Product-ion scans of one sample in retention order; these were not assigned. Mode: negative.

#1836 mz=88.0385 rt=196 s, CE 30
60.991	100
67.963	3
71.012	19
85.939	3
88.039	11

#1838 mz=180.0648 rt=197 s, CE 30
72.007	18
74.023	2
92.918	2
93.033	13
103.918	1
106.040	3
107.048	1
119.048	29
120.052	2
136.075	2
136.908	2
162.054	1
163.038	60
164.041	4
180.065	100

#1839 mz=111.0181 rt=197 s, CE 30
67.017	1
67.028	2
84.043	1
111.018	100

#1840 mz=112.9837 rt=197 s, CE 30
57.033	2
68.994	100
69.033	20
72.007	2
84.989	2
85.028	11
112.984	3

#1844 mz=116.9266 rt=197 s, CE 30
59.012	3
71.048	2
72.007	5
73.028	90
74.023	10
74.031	3
99.007	8
99.924	13
116.927	100

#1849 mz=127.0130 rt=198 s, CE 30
65.085	4
82.028	27
83.048	7
84.043	11
86.023	8
127.013	100

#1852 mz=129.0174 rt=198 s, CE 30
61.987	5
85.028	8
86.059	4
88.039	100
101.023	4
129.017	5

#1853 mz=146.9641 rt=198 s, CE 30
57.033	15
59.012	5
61.987	61
85.028	60
86.031	2
87.007	100
88.010	2
89.022	2
101.022	2
102.947	2
103.038	11
118.964	1
129.018	14
132.883	1

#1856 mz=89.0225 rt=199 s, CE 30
59.012	1
60.991	18
71.012	3
87.007	1
89.023	100

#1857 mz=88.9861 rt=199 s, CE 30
60.991	100
71.012	17
87.007	13
88.986	63

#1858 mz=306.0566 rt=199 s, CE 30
61.987	100
96.837	4

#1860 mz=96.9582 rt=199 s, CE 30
78.957	100
79.955	1
96.958	34

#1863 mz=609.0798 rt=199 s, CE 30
78.957	60
80.961	10
86.908	2
96.968	16
111.018	8
112.022	2
116.020	2
158.924	34
160.927	15
176.934	11
178.939	3
260.956	3
262.961	2
264.026	3
272.956	11
273.960	9
274.960	15
275.963	3
282.037	9
283.040	9
284.042	9
285.045	7
306.022	2
325.033	2
326.037	2
362.005	3
363.006	3
364.008	9
365.011	3
384.983	13
385.986	19
386.988	20
387.990	22
404.998	6
406.001	7
609.080	100

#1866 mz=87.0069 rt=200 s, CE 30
50.877	2
53.496	2
53.748	2
59.012	4
70.135	3
70.139	3
74.676	2
80.402	2
87.007	100

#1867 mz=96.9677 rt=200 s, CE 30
78.957	100
96.968	19

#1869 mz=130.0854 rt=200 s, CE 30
61.987	4
69.033	2
85.064	2
86.059	2
87.043	16
88.039	100
89.042	4
112.038	1
113.023	2
130.085	52

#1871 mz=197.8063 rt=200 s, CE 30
61.986	3
78.957	2
88.039	9
103.918	9
122.892	3
123.900	3
130.049	19
130.086	9
141.911	5
153.898	1
155.106	1
160.840	29
162.837	81
163.838	2
169.906	1
197.806	100

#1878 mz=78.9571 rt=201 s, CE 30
63.961	2
68.859	2
78.957	100

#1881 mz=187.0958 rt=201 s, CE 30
59.012	6
61.987	12
78.957	5
87.924	2
88.038	6
97.064	5
98.023	1
99.924	13
115.919	6
116.927	4
123.080	2
125.095	100
125.871	6
126.099	7
128.033	2
130.049	9
141.866	50
142.896	1
143.106	1
143.897	2
147.944	1
157.861	4
158.891	1
159.877	31
159.892	5
169.085	4
187.096	77

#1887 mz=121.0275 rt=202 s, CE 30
61.987	2
66.033	1
94.028	18
108.020	2
121.028	100

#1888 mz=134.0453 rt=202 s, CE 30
92.024	36
107.034	19
134.045	100

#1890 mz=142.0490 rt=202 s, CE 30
66.884	5
71.025	4
71.030	4
71.048	6
99.043	9
100.038	6
114.054	7
142.049	100

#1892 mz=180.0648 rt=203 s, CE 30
72.007	18
74.023	3
92.918	2
93.033	15
94.037	1
103.918	2
106.040	2
107.048	1
119.048	29
120.052	2
134.059	1
136.075	2
136.908	2
162.055	1
163.038	62
164.041	4
180.065	100

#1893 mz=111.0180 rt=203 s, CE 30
50.942	1
67.028	1
68.012	1
70.028	1
78.957	1
83.012	1
84.044	1
111.018	100

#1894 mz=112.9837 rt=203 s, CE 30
57.033	2
68.994	100
69.033	22
71.012	2
72.007	2
85.028	14
86.023	2
112.984	7

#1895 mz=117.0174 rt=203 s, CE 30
59.012	4
70.014	2
71.048	3
72.007	8
73.028	100
74.023	13
74.031	3
99.007	10
99.924	17
100.924	2
117.017	25

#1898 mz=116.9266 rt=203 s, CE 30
59.012	3
71.048	2
72.007	5
73.028	75
74.023	8
74.031	2
99.007	7
99.924	15
100.924	2
116.927	100

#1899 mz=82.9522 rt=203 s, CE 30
66.957	4
82.952	100

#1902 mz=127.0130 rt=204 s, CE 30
82.028	29
83.048	5
84.044	13
85.027	5
86.023	3
127.013	100

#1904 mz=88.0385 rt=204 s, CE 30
59.012	4
60.991	100
71.012	14
88.039	4

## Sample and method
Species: Homo sapiens
Method: negative mode, HSS T3 reversed phase
Material: colorectal cancer cells
Genotype: wild type (negative control shRNA)
Time: 72 h pyruvate deprivation
Strain: RKO
Treatment: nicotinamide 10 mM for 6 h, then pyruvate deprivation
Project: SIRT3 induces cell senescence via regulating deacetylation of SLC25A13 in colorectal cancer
